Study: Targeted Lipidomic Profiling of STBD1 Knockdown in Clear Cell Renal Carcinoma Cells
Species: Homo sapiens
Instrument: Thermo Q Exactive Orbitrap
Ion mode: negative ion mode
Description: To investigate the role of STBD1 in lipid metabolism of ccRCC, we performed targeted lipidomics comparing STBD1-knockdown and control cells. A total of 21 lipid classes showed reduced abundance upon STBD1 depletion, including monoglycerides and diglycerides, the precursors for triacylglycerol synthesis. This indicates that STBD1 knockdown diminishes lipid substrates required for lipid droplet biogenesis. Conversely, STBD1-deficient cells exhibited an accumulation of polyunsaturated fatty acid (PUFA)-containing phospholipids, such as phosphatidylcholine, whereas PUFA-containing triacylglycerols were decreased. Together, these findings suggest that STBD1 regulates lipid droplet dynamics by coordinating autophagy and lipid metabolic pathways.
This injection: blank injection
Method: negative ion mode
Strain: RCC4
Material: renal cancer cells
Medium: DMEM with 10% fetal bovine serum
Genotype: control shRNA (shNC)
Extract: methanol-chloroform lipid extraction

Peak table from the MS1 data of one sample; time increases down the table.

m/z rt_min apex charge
265.0879 0.81 1.8e5 -
304.0028 0.81 1.8e5 -
401.0790 0.81 1.5e5 -
322.8933 0.81 1.4e5 -
243.9680 0.84 2.0e6 -
332.9221 0.84 4.4e5 -
400.9095 0.84 4.2e5 -
226.9627 0.84 3.9e5 -
468.8969 0.84 3.6e5 -
264.9345 0.84 2.8e5 -
306.0768 0.84 2.2e5 -
242.0468 0.84 1.9e5 -
244.9683 0.84 1.9e5 -
286.9633 0.84 1.7e5 -
552.8584 0.84 1.6e5 -
484.8711 0.84 1.5e5 -
348.8961 0.84 1.4e5 -
416.8836 0.86 1.4e5 -
242.1761 0.92 4.7e5 1
511.2145 0.92 2.1e5 1
568.1411 0.95 2.5e5 1
321.1281 0.95 1.7e5 -
265.1481 0.97 2.4e6 1
534.2281 0.97 1.7e6 1
420.2509 0.97 1.5e6 1
374.2452 0.97 1.1e6 1
513.1225 0.97 8.9e5 1
835.3885 0.97 3.3e5 1
496.1198 0.97 1.3e5 1
459.2030 1.00 3.7e5 1
309.1715 1.00 2.0e5 1
449.1740 1.00 1.3e5 1
558.1196 1.00 1.3e5 1
293.1762 1.02 3.1e6 1
236.1052 1.02 5.6e5 1
221.1544 1.02 3.4e5 1
393.1016 1.02 2.5e5 1
431.1843 1.02 1.8e5 1
342.8625 1.02 1.7e5 1
356.9145 1.05 2.4e6 1
239.1288 1.05 6.6e5 1
354.9200 1.05 2.5e5 1
238.8146 1.05 2.5e5 -
390.2402 1.05 2.2e5 1
421.2270 1.05 1.4e5 1
222.8406 1.05 1.3e5 -
340.9405 1.08 5.7e5 1
311.1691 1.13 1.8e5 1
666.0604 1.16 3.5e5 1
200.8585 1.24 1.1e6 -
325.1847 1.27 3.1e5 1
293.1797 1.27 1.9e5 1
258.9009 1.32 3.8e5 -
201.8587 1.32 3.1e5 1
339.2004 1.43 2.3e5 1
540.3312 1.79 3.7e5 1
641.3781 1.85 5.5e5 1
566.3465 1.85 2.4e5 1
563.3619 1.85 1.2e5 1
573.3906 1.87 1.0e7 1
572.3845 1.87 6.6e5 -
513.3691 1.87 4.3e5 1
709.3654 1.87 2.3e5 1
599.3206 1.90 2.5e5 1
478.2942 1.90 2.2e5 1
485.3382 1.93 2.8e6 1
553.3258 1.93 1.6e5 1
484.3319 1.95 2.0e5 -
795.2749 1.98 1.4e5 1
436.2841 2.11 2.7e5 1
568.3630 2.53 3.1e5 1
480.3104 2.65 2.0e5 1
327.1275 2.65 1.2e5 -
464.3153 3.06 1.9e5 1
396.2185 3.47 1.9e5 1
465.3050 3.52 1.9e5 -
355.1586 3.90 1.6e6 1
293.1762 3.90 2.8e5 1
384.1613 3.90 2.8e5 1
400.1563 3.92 3.2e5 1
610.3911 3.92 2.8e5 1
374.1325 3.92 2.4e5 1
594.3964 3.92 1.9e5 1
514.8937 3.92 1.4e5 1
410.1771 4.08 1.3e5 1
426.1722 4.08 1.3e5 1
381.1743 4.11 3.1e5 1
443.2480 5.31 1.9e5 1
865.5033 5.39 1.7e5 -
452.9232 5.57 3.2e5 1
316.9481 5.57 2.7e5 1
446.9062 5.57 2.3e5 1
461.1448 5.57 1.9e5 1
383.1898 5.60 1.9e6 1
293.1761 5.60 4.4e5 1
402.1637 5.60 3.6e5 1
666.4539 5.60 3.0e5 1
384.9357 5.60 2.8e5 1
248.9606 5.60 2.5e5 1
428.1875 5.60 2.4e5 1
378.9187 5.60 2.3e5 1
520.9105 5.60 2.1e5 1
514.8935 5.60 2.0e5 1
650.4589 5.60 1.9e5 1
473.2830 5.60 1.9e5 1
588.8981 5.60 1.7e5 1
235.9259 5.60 1.5e5 -
582.8811 5.60 1.5e5 1
242.9434 5.60 1.4e5 -
412.1926 5.60 1.4e5 1
310.9312 5.60 1.2e5 -
459.1440 5.60 1.2e5 -
915.5999 5.81 1.6e5 1
951.5764 5.81 1.3e5 1
793.5035 6.41 1.3e5 1
819.5192 6.56 5.9e5 1
1354.7853 6.56 5.2e5 1
1151.7065 6.69 5.1e5 1
719.5353 6.86 2.6e5 1
722.4985 7.02 3.1e5 1
745.5510 7.04 3.5e5 1
526.4481 7.07 4.3e5 1
516.4192 7.07 4.0e5 1
543.4385 7.07 1.3e5 1
857.5195 7.12 2.1e5 1
833.5190 7.12 1.6e5 1
883.5348 7.20 9.8e5 1
748.5140 7.20 2.4e5 1
951.5221 7.23 1.5e5 1
716.5326 7.28 2.6e5 1
909.5507 7.28 1.3e5 1
742.5484 7.47 1.9e5 1
883.5349 7.50 2.9e5 1
733.5510 7.50 1.5e5 1
828.5634 7.52 2.3e6 1
896.5507 7.52 3.2e5 1
964.5377 7.52 1.7e5 1
827.5574 7.52 1.5e5 -
821.5349 7.52 1.4e5 1
747.5185 7.66 3.6e5 1
824.5457 7.66 3.4e5 1
885.5502 7.69 2.8e5 1
753.5420 7.77 7.5e5 1
773.5342 7.80 8.1e5 1
800.5465 7.80 1.5e5 1
841.5216 7.80 1.2e5 1
1068.6688 7.82 6.0e5 1
1136.6558 7.82 1.7e5 -
944.5085 7.88 4.9e5 1
798.5049 7.88 2.9e5 1
737.5912 7.88 2.2e5 1
1482.0994 7.88 1.4e5 1
934.4796 7.88 1.3e5 1
740.5467 7.90 1.6e7 1
808.5344 7.90 2.0e6 1
739.5406 7.90 9.6e5 -
876.5214 7.90 9.3e5 1
736.4923 7.90 2.6e5 1
730.5467 7.90 2.4e5 1
1012.4965 7.90 2.3e5 1
1504.0836 7.90 1.7e5 -
720.5191 7.90 1.6e5 -
866.4929 7.90 1.5e5 1
870.5049 7.90 1.4e5 1
491.3419 7.90 1.4e5 -
938.4914 7.90 1.2e5 1
909.5502 7.96 8.3e5 1
762.5072 8.01 5.6e5 1
906.6163 8.09 1.8e6 1
815.5537 8.09 1.2e6 1
883.5407 8.09 5.4e5 1
974.6031 8.09 5.1e5 1
850.5613 8.09 3.8e5 1
951.5284 8.09 2.3e5 1
903.5219 8.09 2.1e5 1
311.2019 8.09 1.6e5 1
1019.5147 8.09 1.3e5 1
747.5662 8.12 5.2e6 1
835.5345 8.12 2.2e6 1
896.5873 8.12 4.0e5 1
687.5439 8.12 2.0e5 1
860.6099 8.12 1.9e5 -
805.5251 8.12 1.7e5 1
737.5374 8.15 6.7e5 1
473.2827 8.15 3.8e5 1
265.1479 8.15 2.6e5 -
248.9603 8.15 2.5e5 -
486.2801 8.15 2.3e5 -
799.5501 8.15 2.0e5 -
206.9722 8.15 1.5e5 -
421.2270 8.15 1.3e5 -
861.5500 8.17 2.8e6 1
834.5295 8.17 4.9e5 -
876.5760 8.17 3.2e5 1
530.2691 8.17 1.8e5 -
740.5007 8.17 1.5e5 -
236.1051 8.17 1.5e5 -
293.1760 8.20 7.4e5 1
772.6092 8.20 5.6e5 1
760.5585 8.20 3.4e5 -
